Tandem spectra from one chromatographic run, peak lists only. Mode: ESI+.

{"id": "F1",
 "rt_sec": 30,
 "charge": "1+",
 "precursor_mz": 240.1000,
 "msms": [[55.919,1],[84.081,1],[84.960,1],[108.960,1],[164.990,1],[165.149,1],[181.049,1],[192.215,1],[222.045,2],[240.102,100]]}

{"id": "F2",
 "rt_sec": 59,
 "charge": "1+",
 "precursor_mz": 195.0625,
 "msms": [[58.066,31],[84.960,3],[107.049,4],[135.044,100],[136.047,20],[138.066,3],[172.952,3],[195.062,2]]}

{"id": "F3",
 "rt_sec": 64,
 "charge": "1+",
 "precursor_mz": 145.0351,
 "msms": [[84.960,17],[97.008,9],[102.970,2],[104.009,2],[121.966,5],[122.019,100],[145.035,3]]}

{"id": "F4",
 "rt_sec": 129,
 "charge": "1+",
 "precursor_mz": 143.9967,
 "msms": [[56.965,2],[84.960,100],[97.008,8],[102.970,17],[116.002,4],[120.023,24],[120.981,2],[121.966,6],[122.019,88]]}

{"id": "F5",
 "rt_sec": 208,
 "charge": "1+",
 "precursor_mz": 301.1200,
 "msms": [[121.100,3],[139.112,3],[163.111,4],[227.081,7],[227.116,13],[240.088,8],[241.097,3],[245.138,7],[255.112,100],[256.116,6],[283.107,8],[301.116,11]]}

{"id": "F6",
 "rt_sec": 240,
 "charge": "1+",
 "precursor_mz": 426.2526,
 "msms": [[91.913,12],[95.880,8],[280.099,13],[354.336,8],[377.727,8],[426.253,100]]}

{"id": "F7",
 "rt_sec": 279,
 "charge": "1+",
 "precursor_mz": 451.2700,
 "msms": [[199.199,3],[297.761,3],[310.247,3],[451.266,100]]}

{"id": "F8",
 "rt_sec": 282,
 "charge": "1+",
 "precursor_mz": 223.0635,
 "msms": [[84.960,62],[95.013,19],[176.980,57],[199.996,100],[223.063,72]]}

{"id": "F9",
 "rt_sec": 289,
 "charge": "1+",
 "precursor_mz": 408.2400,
 "msms": [[80.948,9],[93.070,5],[129.054,4],[145.983,4],[159.804,4],[241.069,7],[299.123,4],[357.809,5],[408.244,100]]}

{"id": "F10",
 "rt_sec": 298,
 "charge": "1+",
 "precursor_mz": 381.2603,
 "msms": [[94.085,5],[126.912,7],[152.917,5],[184.074,8],[381.261,100]]}

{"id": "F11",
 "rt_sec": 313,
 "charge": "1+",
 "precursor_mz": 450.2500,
 "msms": [[56.015,3],[80.948,6],[123.853,4],[137.998,4],[159.897,4],[269.100,6],[284.871,4],[426.411,5],[450.252,100]]}

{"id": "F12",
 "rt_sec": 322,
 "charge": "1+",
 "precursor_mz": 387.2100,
 "msms": [[85.028,23],[242.083,6],[287.357,5],[313.083,5],[350.314,5],[387.214,100]]}

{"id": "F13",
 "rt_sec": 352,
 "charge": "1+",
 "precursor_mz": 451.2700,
 "msms": [[80.948,6],[106.958,4],[184.073,5],[190.963,4],[309.056,4],[311.256,10],[335.218,10],[440.771,5],[451.266,100]]}

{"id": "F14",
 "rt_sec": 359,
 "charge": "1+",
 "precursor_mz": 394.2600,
 "msms": [[85.028,6],[104.056,5],[190.961,6],[213.149,5],[285.742,6],[394.263,100]]}

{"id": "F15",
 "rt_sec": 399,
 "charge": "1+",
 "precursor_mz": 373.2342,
 "msms": [[86.096,3],[175.846,3],[333.173,4],[351.185,12],[373.235,100]]}

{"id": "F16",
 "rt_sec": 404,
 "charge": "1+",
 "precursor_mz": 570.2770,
 "msms": [[59.057,4],[104.107,5],[124.937,30],[184.073,27],[234.996,12],[315.020,5],[356.299,6],[465.235,100],[483.248,69],[484.248,7],[509.559,7],[570.281,6]]}

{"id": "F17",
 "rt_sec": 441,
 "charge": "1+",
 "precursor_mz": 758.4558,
 "msms": [[57.070,2],[71.086,3],[86.097,51],[91.054,3],[118.083,3],[131.849,4],[146.982,12],[184.073,100],[185.036,3],[185.075,3],[575.390,30],[576.397,5],[699.377,13]]}

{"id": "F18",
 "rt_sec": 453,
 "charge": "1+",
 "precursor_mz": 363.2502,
 "msms": [[75.985,7],[89.920,7],[184.073,11],[356.809,8],[363.250,100]]}

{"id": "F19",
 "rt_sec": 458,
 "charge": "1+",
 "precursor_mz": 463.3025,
 "msms": [[57.070,8],[63.981,5],[67.055,7],[81.034,13],[81.070,7],[184.073,10],[197.021,10],[230.847,7],[232.749,6],[257.040,6],[463.303,100]]}

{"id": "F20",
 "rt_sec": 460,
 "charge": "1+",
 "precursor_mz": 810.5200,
 "msms": [[86.096,30],[125.000,5],[146.982,10],[184.073,100],[185.077,11],[627.461,7]]}

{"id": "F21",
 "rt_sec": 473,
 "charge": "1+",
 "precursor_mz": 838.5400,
 "msms": [[60.081,3],[86.096,17],[87.100,2],[104.107,2],[125.000,4],[146.982,4],[184.073,100],[185.077,13],[186.077,3]]}

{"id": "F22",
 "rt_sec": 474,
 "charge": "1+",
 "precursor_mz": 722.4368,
 "msms": [[86.096,29],[94.104,3],[95.085,3],[125.000,2],[146.982,29],[184.073,100],[263.145,3],[381.671,3],[462.870,3],[468.996,2],[539.371,9],[654.647,3],[663.366,3],[700.062,3]]}

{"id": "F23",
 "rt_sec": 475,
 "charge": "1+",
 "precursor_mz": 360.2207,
 "msms": [[52.078,5],[60.925,5],[79.054,5],[79.917,6],[146.824,7],[268.978,7],[319.194,97],[337.205,100],[341.212,9],[342.216,9]]}

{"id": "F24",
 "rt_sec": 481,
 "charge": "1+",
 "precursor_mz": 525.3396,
 "msms": [[83.990,6],[104.107,37],[173.038,7],[184.073,61],[213.073,12],[238.978,8],[244.068,7],[341.306,8],[473.909,7],[487.504,7],[525.339,100]]}

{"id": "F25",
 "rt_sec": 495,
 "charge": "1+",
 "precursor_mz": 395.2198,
 "msms": [[116.972,37],[116.984,26],[158.995,43],[170.995,30],[173.010,49],[174.990,64],[177.006,34],[185.011,17],[187.025,15],[189.006,80],[203.021,29],[313.167,44],[331.177,100],[349.189,50]]}

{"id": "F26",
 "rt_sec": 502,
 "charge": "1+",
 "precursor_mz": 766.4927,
 "msms": [[57.070,4],[71.086,5],[81.070,5],[86.096,73],[95.086,5],[125.000,4],[146.981,33],[184.073,100],[185.077,7],[561.564,3],[583.432,41],[584.434,5],[617.195,4],[707.426,3]]}

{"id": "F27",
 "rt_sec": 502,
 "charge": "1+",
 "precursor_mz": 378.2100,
 "msms": [[57.070,3],[72.937,11],[145.948,3],[184.073,6],[283.114,4],[333.150,15],[335.166,53],[336.168,5],[337.182,100],[338.185,13],[353.177,4],[355.193,94],[356.195,6],[378.209,10]]}

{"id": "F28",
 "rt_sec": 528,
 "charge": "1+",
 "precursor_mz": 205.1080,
 "msms": [[72.937,6],[90.948,2],[113.964,100],[122.071,3],[131.974,37],[154.990,12],[163.098,7],[164.082,4],[164.094,2],[205.108,17]]}

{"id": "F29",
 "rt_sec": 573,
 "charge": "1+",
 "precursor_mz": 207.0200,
 "msms": [[83.060,2],[115.964,100],[133.974,27],[148.087,2],[156.991,4],[165.114,10],[165.991,11],[184.002,15]]}

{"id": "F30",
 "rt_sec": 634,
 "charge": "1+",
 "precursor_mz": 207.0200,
 "msms": [[115.964,100],[116.972,5],[133.974,28],[156.991,4],[165.113,2],[165.991,7],[184.001,14]]}

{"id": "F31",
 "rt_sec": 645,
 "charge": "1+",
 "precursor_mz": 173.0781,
 "msms": [[57.070,4],[59.050,4],[118.967,13],[173.078,100]]}

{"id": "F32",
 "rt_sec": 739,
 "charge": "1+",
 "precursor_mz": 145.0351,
 "msms": [[62.929,10],[84.960,12],[97.008,4],[102.970,2],[103.956,7],[104.009,4],[121.966,59],[122.019,100],[140.030,2],[145.036,2]]}

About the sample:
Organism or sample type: Mus musculus
Acquired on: Q Exactive
Preparation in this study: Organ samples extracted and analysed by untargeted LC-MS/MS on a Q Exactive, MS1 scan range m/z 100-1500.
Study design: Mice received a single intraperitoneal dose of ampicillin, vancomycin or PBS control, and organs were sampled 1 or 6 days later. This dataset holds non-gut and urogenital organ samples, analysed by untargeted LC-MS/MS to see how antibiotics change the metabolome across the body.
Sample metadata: material: trachea; sex: female
Dataset: ABX 3D Mouse Plates 22-28
